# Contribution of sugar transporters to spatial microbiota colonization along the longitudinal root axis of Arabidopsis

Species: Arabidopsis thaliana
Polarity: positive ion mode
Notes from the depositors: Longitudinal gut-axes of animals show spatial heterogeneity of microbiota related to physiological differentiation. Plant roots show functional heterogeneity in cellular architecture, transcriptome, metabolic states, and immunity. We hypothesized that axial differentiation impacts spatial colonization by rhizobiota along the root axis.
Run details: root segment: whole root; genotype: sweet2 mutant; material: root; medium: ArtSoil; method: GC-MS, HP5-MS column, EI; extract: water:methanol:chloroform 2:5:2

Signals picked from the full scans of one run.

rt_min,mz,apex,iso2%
5.45,144.0,3.7e3,-
5.48,89.0,6.7e3,-
5.48,101.0,4.7e3,-
5.50,121.0,2.8e3,-
5.52,142.1,1.4e4,-
5.52,99.1,1.3e4,-
5.52,98.1,1.1e4,-
5.52,112.1,6.0e3,-
5.52,66.9,2.7e3,-
5.52,81.0,5.5e3,-
5.52,155.0,5.4e3,-
5.53,161.0,3.0e3,-
5.53,235.0,3.7e3,13
5.55,117.0,1.3e4,-
5.56,120.0,2.7e3,-
5.57,83.0,3.3e3,-
5.57,128.0,9.1e3,-
5.61,95.0,1.8e3,-
5.63,144.0,2.0e3,-
5.64,129.0,3.5e3,-
5.64,157.0,3.5e3,-
5.64,265.0,2.3e3,-
5.67,146.1,7.0e3,-
5.67,113.1,7.6e3,-
5.67,98.1,7.4e3,-
5.67,99.1,4.8e3,-
5.67,112.1,4.2e3,-
5.67,119.1,1.4e4,6
5.67,84.1,1.1e4,-
5.67,90.0,2.8e3,-
5.73,84.1,9.3e3,-
5.73,99.1,5.9e3,-
5.74,163.0,3.1e3,-
5.74,220.0,2.3e3,-
5.74,274.0,2.1e3,-
5.74,212.0,2.0e3,-
5.74,137.0,1.9e3,-
5.74,167.0,3.8e3,14
5.74,154.9,3.1e3,-
5.75,146.1,6.1e3,-
5.76,156.1,3.3e3,-
5.76,112.1,1.2e4,-
5.80,98.1,5.5e3,-
5.81,99.1,6.3e3,-
5.81,129.1,4.5e3,-
5.81,83.0,3.5e3,-
5.82,205.1,2.2e3,-
5.83,190.1,5.8e3,-
5.83,116.0,3.5e3,-
5.83,251.0,2.8e3,-
5.86,150.0,4.3e3,-
5.86,151.0,2.0e3,-
5.86,86.0,8.1e3,-
5.86,160.0,6.1e3,8
5.86,142.0,2.6e3,-
5.87,129.1,2.4e3,-
5.88,219.1,3.2e3,-
5.93,120.0,2.4e3,-
5.94,197.0,2.9e3,-
5.94,241.0,2.7e3,-
5.94,122.0,1.1e4,13
5.94,136.0,8.5e3,-
5.94,97.0,5.0e3,-
5.94,92.0,2.3e3,-
5.94,137.9,2.0e3,-
5.94,95.0,1.8e3,-
5.95,181.0,5.0e3,-
5.95,137.0,2.6e3,-
5.97,191.0,1.0e4,-
5.97,193.0,4.2e3,-
5.97,189.0,3.5e3,-
5.97,247.0,2.9e3,-
5.97,176.9,2.4e3,-
5.97,279.0,7.0e3,21
5.97,263.0,2.7e3,-
5.97,265.0,2.0e3,-
5.98,154.0,6.2e3,-
6.00,113.1,6.9e3,-
6.00,115.0,4.7e3,-
6.00,171.1,4.5e3,21
6.04,99.0,3.9e3,-
6.08,174.0,1.1e4,7
6.09,228.0,5.4e3,-
6.11,111.0,1.7e3,-
6.11,128.1,6.3e3,-
6.11,96.0,2.3e3,-
6.11,95.0,2.2e3,-
6.11,97.1,5.6e3,-
6.13,98.1,7.4e3,-
6.14,151.0,9.2e3,6
6.14,99.1,1.0e4,-
6.14,166.0,2.3e3,-
6.14,68.0,2.2e3,-
6.14,83.1,4.9e3,-
6.14,170.1,3.7e3,-
6.15,155.1,2.0e3,-
6.16,174.1,1.1e4,-
6.16,112.1,8.6e3,-
6.16,156.1,1.9e3,-
6.17,189.0,6.2e3,-
